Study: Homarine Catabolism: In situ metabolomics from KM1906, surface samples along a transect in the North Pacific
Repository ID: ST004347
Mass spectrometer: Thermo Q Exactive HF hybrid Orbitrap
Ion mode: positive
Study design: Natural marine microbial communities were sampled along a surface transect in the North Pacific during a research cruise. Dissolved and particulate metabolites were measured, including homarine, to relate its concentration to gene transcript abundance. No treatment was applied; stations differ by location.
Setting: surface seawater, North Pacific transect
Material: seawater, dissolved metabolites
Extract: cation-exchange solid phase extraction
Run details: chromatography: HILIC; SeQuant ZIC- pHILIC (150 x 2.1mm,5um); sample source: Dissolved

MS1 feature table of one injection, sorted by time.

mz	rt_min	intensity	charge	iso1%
358.878	19.07	1.5e4	-	-
125.108	19.07	1.4e4	-	-
412.889	19.08	1.6e4	-	-
207.018	19.10	2.4e4	-	-
289.249	19.10	1.7e4	-	-
382.877	19.13	5.0e4	-	-
139.988	19.13	3.8e4	-	-
294.973	19.13	2.4e4	-	-
249.185	19.13	1.7e4	-	-
600.850	19.13	1.5e4	-	-
105.070	19.13	1.4e4	-	-
236.898	19.15	2.0e4	-	-
496.872	19.15	1.5e4	-	-
362.929	19.16	1.8e4	-	-
300.928	19.16	1.6e4	-	-
128.093	19.16	1.4e4	-	-
251.985	19.18	1.6e4	-	-
582.839	19.18	1.5e4	-	-
77.039	19.21	4.1e4	-	-
185.154	19.21	1.5e4	-	-
477.869	19.21	1.5e4	-	-
210.930	19.23	1.5e4	-	-
476.892	19.24	1.5e4	-	-
146.926	19.24	1.4e4	-	-
318.939	19.26	3.4e4	-	-
244.933	19.26	2.6e4	-	-
164.971	19.26	2.0e4	-	-
506.853	19.26	1.8e4	-	-
156.077	19.26	1.5e4	-	-
384.403	19.31	1.4e4	-	-
221.017	19.34	1.7e4	-	-
129.091	19.37	1.5e4	-	-
77.039	19.38	4.0e4	-	-
107.061	19.38	2.5e4	-	-
135.067	19.38	2.3e4	-	-
124.041	19.38	2.2e4	-	-
261.144	19.38	2.0e4	-	-
106.066	19.38	1.5e4	-	-
96.056	19.40	5.9e4	-	-
85.051	19.40	5.4e4	-	-
120.056	19.40	5.1e4	-	-
69.045	19.40	3.3e4	-	-
86.097	19.40	2.2e4	-	-
144.081	19.40	2.1e4	-	-
61.049	19.40	1.4e4	-	-
397.916	19.41	3.2e4	-	-
313.983	19.41	2.6e4	-	-
228.105	19.41	1.8e4	-	-
303.903	19.41	1.4e4	-	-
70.041	19.43	2.6e4	-	-
213.078	19.43	1.6e4	-	-
261.121	19.45	1.9e4	-	-
109.076	19.45	1.7e4	-	-
84.045	19.45	1.6e4	-	-
71.050	19.46	1.7e4	-	-
122.060	19.46	1.6e4	-	-
380.859	19.46	1.5e4	-	-
148.112	19.46	1.5e4	-	-
218.984	19.48	2.6e4	-	-
238.898	19.48	1.7e4	-	-
213.160	19.48	1.4e4	-	-
128.093	19.49	1.8e4	-	-
340.883	19.52	2.0e4	-	-
108.045	19.52	1.7e4	-	-
356.280	19.52	1.6e4	-	-
334.090	19.52	1.5e4	-	-
412.889	19.54	1.7e4	-	-
375.887	19.54	1.5e4	-	-
61.049	19.56	1.8e4	-	-
240.142	19.56	1.6e4	-	-
189.114	19.56	1.4e4	-	-
141.051	19.57	5.2e4	-	-
124.041	19.57	2.2e4	-	-
320.885	19.57	1.7e4	-	-
309.041	19.59	1.6e4	-	-
156.102	19.59	1.4e4	-	-
127.087	19.60	1.9e4	-	-
100.051	19.62	1.5e4	-	-
166.050	19.62	1.5e4	-	-
195.122	19.63	1.6e4	-	-
360.181	19.63	1.6e4	-	-
169.086	19.63	1.5e4	-	-
298.903	19.65	2.5e4	-	-
227.571	19.65	1.6e4	-	-
392.961	19.65	1.6e4	-	-
93.041	19.65	1.5e4	-	-
252.929	19.65	1.5e4	-	-
300.928	19.67	1.6e4	-	-
216.160	19.68	1.9e4	-	-
265.177	19.68	1.7e4	-	-
84.058	19.68	1.5e4	-	-
398.913	19.70	1.9e4	-	-
183.975	19.70	1.7e4	-	-
187.126	19.73	1.7e4	-	-
67.042	19.73	1.6e4	-	-
256.984	19.73	1.4e4	-	-
123.081	19.74	1.9e4	-	-
93.070	19.74	1.5e4	-	-
128.082	19.78	1.6e4	-	-
179.010	19.79	2.2e4	-	-
211.097	19.79	1.9e4	-	-
163.033	19.79	1.6e4	-	-
170.154	19.79	1.4e4	-	-
115.076	19.81	2.1e4	-	-
340.268	19.81	1.8e4	-	-
289.249	19.81	1.7e4	-	-
374.857	19.81	1.6e4	-	-
299.943	19.81	1.5e4	-	-
302.882	19.82	1.5e4	-	-
171.960	19.84	2.1e4	-	-
252.929	19.84	1.7e4	-	-
322.867	19.84	1.6e4	-	-
249.185	19.84	1.5e4	-	-
178.903	19.84	1.4e4	-	-
261.121	19.85	1.9e4	-	-
300.928	19.85	1.6e4	-	-
148.112	19.87	1.5e4	-	-
227.572	19.87	1.5e4	-	-
238.898	19.89	1.4e4	-	-
276.921	19.95	2.3e4	-	-
176.962	19.96	2.4e4	-	-
124.041	19.96	2.1e4	-	-
423.869	19.98	1.6e4	-	-
536.864	19.98	1.5e4	-	-
438.843	20.00	2.4e4	-	-
358.878	20.00	1.6e4	-	-
311.945	20.00	1.5e4	-	-
195.088	20.00	1.4e4	-	-
229.199	20.01	1.6e4	-	-
479.863	20.03	2.4e4	-	-
323.910	20.03	1.5e4	-	-
156.102	20.04	1.4e4	-	-
338.870	20.07	1.8e4	-	-
67.042	20.09	1.7e4	-	-
353.906	20.09	1.5e4	-	-
165.068	20.09	1.5e4	-	-
178.986	20.11	2.9e4	-	-
304.900	20.11	2.7e4	-	-
121.101	20.11	1.5e4	-	-
77.039	20.12	2.7e4	-	-
480.857	20.12	1.6e4	-	-
379.901	20.12	1.6e4	-	-
189.114	20.12	1.4e4	-	-
170.118	20.15	1.7e4	-	-
232.114	20.15	1.6e4	-	-
320.884	20.15	1.5e4	-	-
174.113	20.15	1.5e4	-	-
117.066	20.17	1.5e4	-	-
303.903	20.18	1.7e4	-	-
100.025	20.20	1.6e4	-	-
106.066	20.22	1.7e4	-	-
120.056	20.23	4.9e4	-	-
85.052	20.23	4.8e4	-	-
96.056	20.23	4.6e4	-	-
378.902	20.23	3.1e4	-	-
200.968	20.23	2.6e4	-	-
86.097	20.23	2.3e4	-	-
70.041	20.23	2.0e4	-	-
316.955	20.23	1.7e4	-	-
473.897	20.23	1.7e4	-	-
92.071	20.23	1.7e4	-	-
333.056	20.25	1.8e4	-	-
188.948	20.25	1.7e4	-	-
374.856	20.25	1.7e4	-	-
323.910	20.25	1.4e4	-	-
210.930	20.26	1.8e4	-	-
135.067	20.28	1.8e4	-	-
398.913	20.28	1.8e4	-	-
93.070	20.28	1.7e4	-	-
120.024	20.28	1.6e4	-	-
255.116	20.28	1.6e4	-	-
63.064	20.28	1.5e4	-	-
159.149	20.31	1.8e4	-	-
127.112	20.31	1.4e4	-	-
315.921	20.33	3.4e4	-	-
213.282	20.33	1.6e4	-	-
136.076	20.34	1.9e4	-	-
140.959	20.36	5.5e4	-	-
475.893	20.37	1.7e4	-	-
221.017	20.37	1.4e4	-	-
552.871	20.39	1.8e4	-	-
211.097	20.39	1.7e4	-	-
158.118	20.39	1.5e4	-	-
198.944	20.40	2.5e4	-	-
213.077	20.40	1.6e4	-	-
104.107	20.40	1.5e4	-	-
109.076	20.40	1.5e4	-	-
351.938	20.42	3.7e4	-	-
182.165	20.42	2.0e4	-	-
166.065	20.42	2.0e4	-	-
164.971	20.42	2.0e4	-	-
180.982	20.42	1.5e4	-	-
197.154	20.42	1.4e4	-	-
356.881	20.43	4.2e4	-	-
77.039	20.43	4.1e4	-	-
261.144	20.43	2.3e4	-	-
255.116	20.43	2.0e4	-	-
309.041	20.43	1.9e4	-	-
105.070	20.43	1.8e4	-	-
420.332	20.43	1.7e4	-	-
328.834	20.43	1.6e4	-	-
170.154	20.43	1.4e4	-	-
234.134	20.45	2.0e4	-	-
370.982	20.45	1.9e4	-	-
230.175	20.45	1.9e4	-	-
404.859	20.45	1.7e4	-	-
412.889	20.45	1.6e4	-	-
187.126	20.45	1.5e4	-	-
63.064	20.45	1.5e4	-	-
111.117	20.45	1.5e4	-	-
143.011	20.47	1.9e4	-	-
139.075	20.47	1.7e4	-	-
304.937	20.48	3.0e4	-	-
107.967	20.48	2.0e4	-	-
153.128	20.48	1.6e4	-	-
222.950	20.48	1.6e4	-	-
274.894	20.50	3.3e4	-	-
506.852	20.50	2.1e4	-	-
124.042	20.50	2.0e4	-	-
424.865	20.50	1.7e4	-	-
185.117	20.50	1.7e4	-	-
362.929	20.50	1.7e4	-	-
251.985	20.50	1.6e4	-	-
127.112	20.50	1.5e4	-	-
323.910	20.50	1.4e4	-	-
100.025	20.50	1.4e4	-	-
100.051	20.51	1.8e4	-	-
299.943	20.51	1.7e4	-	-
61.049	20.51	1.6e4	-	-
166.050	20.53	1.5e4	-	-
236.909	20.54	1.5e4	-	-
206.140	20.54	1.5e4	-	-
356.280	20.56	2.0e4	-	-
76.059	20.56	1.5e4	-	-
320.885	20.58	2.0e4	-	-
210.930	20.58	1.7e4	-	-
289.249	20.58	1.4e4	-	-
139.050	20.59	1.5e4	-	-
280.911	20.59	1.5e4	-	-
239.932	20.61	2.5e4	-	-
198.906	20.61	1.8e4	-	-
275.928	20.62	2.9e4	-	-
346.982	20.62	2.1e4	-	-
157.122	20.62	1.5e4	-	-
148.112	20.62	1.4e4	-	-
478.866	20.64	4.5e4	-	-
373.946	20.64	1.9e4	-	-
93.070	20.64	1.7e4	-	-
142.939	20.65	3.1e4	-	-
496.872	20.65	1.7e4	-	-
172.116	20.67	1.5e4	-	-
117.066	20.67	1.4e4	-	-
197.154	20.67	1.4e4	-	-
280.900	20.68	2.7e4	-	-
421.873	20.68	1.9e4	-	-
423.869	20.68	1.8e4	-	-
221.017	20.68	1.5e4	-	-
239.128	20.68	1.5e4	-	-
260.880	20.70	1.5e4	-	-
166.144	20.72	1.6e4	-	-
178.903	20.72	1.6e4	-	-
195.088	20.72	1.6e4	-	-
311.945	20.72	1.5e4	-	-
159.149	20.73	1.6e4	-	-
123.081	20.73	1.4e4	-	-
89.060	20.75	1.9e4	-	-
125.082	20.75	1.7e4	-	-
169.086	20.78	1.8e4	-	-
316.954	20.78	1.8e4	-	-
290.884	20.78	1.6e4	-	-
229.199	20.78	1.5e4	-	-
198.950	20.78	1.4e4	-	-
452.881	20.79	5.6e4	-	-
422.870	20.79	5.4e4	-	-
122.007	20.79	5.4e4	-	-
374.904	20.79	4.3e4	-	-
340.268	20.79	1.5e4	-	-
191.128	20.81	1.5e4	-	-
375.938	20.83	4.6e4	-	-
260.880	20.83	1.5e4	-	-
188.948	20.86	1.6e4	-	-
502.881	20.87	2.6e4	-	-
97.051	20.87	1.5e4	-	-
453.881	20.87	1.5e4	-	-
165.068	20.89	1.6e4	-	-
322.867	20.90	2.0e4	-	-
187.126	20.90	1.9e4	-	-
169.086	20.90	1.8e4	-	-
246.923	20.90	1.6e4	-	-
84.058	20.90	1.6e4	-	-
153.128	20.90	1.6e4	-	-
496.872	20.92	1.9e4	-	-
204.923	20.92	1.8e4	-	-
320.885	20.92	1.7e4	-	-
185.154	20.92	1.5e4	-	-
420.332	20.93	2.1e4	-	-
180.940	20.93	2.1e4	-	-
174.113	20.93	1.7e4	-	-
86.097	20.93	1.7e4	-	-
84.045	20.93	1.7e4	-	-
126.053	20.93	1.6e4	-	-
279.903	20.95	2.3e4	-	-
314.886	20.95	2.3e4	-	-
370.982	20.95	1.5e4	-	-
127.112	20.95	1.4e4	-	-
418.894	20.97	3.7e4	-	-
70.041	20.97	1.5e4	-	-
297.960	20.98	2.9e4	-	-
204.913	20.98	1.7e4	-	-
217.950	21.00	3.6e4	-	-
536.864	21.00	2.5e4	-	-
128.093	21.00	1.7e4	-	-
232.114	21.00	1.6e4	-	-
239.128	21.00	1.6e4	-	-
127.087	21.01	1.6e4	-	-
188.942	21.03	1.5e4	-	-
289.249	21.03	1.4e4	-	-
129.091	21.04	1.8e4	-	-
61.049	21.04	1.7e4	-	-
378.863	21.06	3.3e4	-	-
340.268	21.06	1.7e4	-	-
249.185	21.08	1.6e4	-	-
124.041	21.09	2.4e4	-	-
111.039	21.11	1.7e4	-	-
178.903	21.14	1.5e4	-	-
336.860	21.17	4.3e4	1	34
358.842	21.17	2.1e4	-	-
125.108	21.19	1.8e4	-	-
226.967	21.19	1.7e4	-	-
436.819	21.22	2.3e4	-	-
227.569	21.22	1.9e4	-	-
75.094	21.22	1.6e4	-	-
99.075	21.22	1.5e4	-	-
155.107	21.23	2.8e4	-	-
280.864	21.23	2.4e4	-	-
229.199	21.23	1.7e4	-	-
157.122	21.23	1.7e4	-	-
173.081	21.23	1.5e4	-	-
259.916	21.25	3.8e4	-	-
222.966	21.25	3.4e4	-	-
183.939	21.25	2.6e4	-	-
124.041	21.25	2.2e4	-	-
356.280	21.25	1.8e4	-	-
182.940	21.25	1.7e4	-	-
181.939	21.26	6.5e4	-	-
77.039	21.26	3.8e4	-	-
414.837	21.26	3.4e4	-	-
424.865	21.26	1.8e4	-	-
100.025	21.26	1.4e4	-	-
185.941	21.28	2.4e4	-	-
139.112	21.28	2.2e4	-	-
514.797	21.28	1.8e4	-	-
309.041	21.30	1.5e4	-	-
273.960	21.31	2.1e4	-	-
198.944	21.31	1.8e4	-	-
148.112	21.31	1.5e4	-	-
211.097	21.33	1.8e4	-	-
211.062	21.34	1.5e4	-	-
77.039	21.36	3.2e4	-	-
170.118	21.37	1.4e4	-	-
149.060	21.39	4.0e4	-	-
84.045	21.40	2.0e4	-	-
137.057	21.40	1.9e4	-	-
98.061	21.42	2.2e4	-	-
261.143	21.42	1.6e4	-	-
252.144	21.42	1.6e4	-	-
380.859	21.45	2.2e4	-	-
300.943	21.45	1.4e4	-	-
213.077	21.45	1.4e4	-	-
106.066	21.47	1.6e4	-	-
240.142	21.47	1.4e4	-	-
238.898	21.48	2.2e4	-	-
124.041	21.48	1.9e4	-	-
72.045	21.48	1.8e4	-	-
97.051	21.48	1.8e4	-	-
183.975	21.48	1.8e4	-	-
77.039	21.50	4.2e4	-	-
70.041	21.50	2.1e4	-	-
213.282	21.50	1.9e4	-	-
214.902	21.50	1.7e4	-	-
346.882	21.51	2.0e4	-	-
228.105	21.51	1.8e4	-	-
206.140	21.51	1.5e4	-	-
100.025	21.51	1.4e4	-	-
99.075	21.53	1.6e4	-	-
108.045	21.53	1.5e4	-	-
313.996	21.55	2.0e4	-	-
195.122	21.55	1.7e4	-	-
144.081	21.55	1.7e4	-	-
77.039	21.56	3.7e4	-	-
109.076	21.56	1.9e4	-	-
338.870	21.56	1.5e4	-	-
462.147	21.58	2.2e4	-	-
209.154	21.59	1.7e4	-	-
202.144	21.59	1.6e4	-	-
136.076	21.59	1.5e4	-	-
218.895	21.61	3.5e4	-	-
187.126	21.61	1.7e4	-	-
336.326	21.61	1.4e4	-	-
185.154	21.62	1.7e4	-	-
